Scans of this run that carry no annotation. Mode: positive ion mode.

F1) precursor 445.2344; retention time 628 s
m [10-30%]: m/z 427.3629 379.0016 195.0586 341.1966 353.2359 400.2292 165.0874 226.9478 443.3884 442.2390
s [30-100%]: m/z 443.3268 443.2932 399.2353

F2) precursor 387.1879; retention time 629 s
w [0-10%]: m/z 371.2257 183.0677 342.1974 385.2989 357.2522
m [10-30%]: m/z 341.1908
s [30-100%]: m/z 385.2604

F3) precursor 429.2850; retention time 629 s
w [0-10%]: m/z 426.3328 220.1026 161.0151 153.9779 382.2698
m [10-30%]: m/z 427.1818 208.9246 273.7277
s [30-100%]: m/z 427.3018 429.2852

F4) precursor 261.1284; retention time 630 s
w [0-10%]: m/z 175.0618 124.0862 193.1964 259.2723 189.0766 91.9771 243.8858 90.9735 87.0441 188.0667 144.0818 147.0787
s [30-100%]: m/z 261.1311

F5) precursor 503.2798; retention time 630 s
w [0-10%]: m/z 247.2043 411.2820 457.2608 458.2791 420.8389 437.1910 190.9705 501.1876 457.3009 415.2339 500.4662 158.9648 242.2860 501.5049 500.3934 501.2953
m [10-30%]: m/z 501.3463
s [30-100%]: m/z 503.2784

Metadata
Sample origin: Homo sapiens
Mass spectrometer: maXis impact HD
Material: stool (fecal swab)
Method: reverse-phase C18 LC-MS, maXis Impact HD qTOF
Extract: 90% ethanol-water
Data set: American Gut Phase 1 - Metabolomics
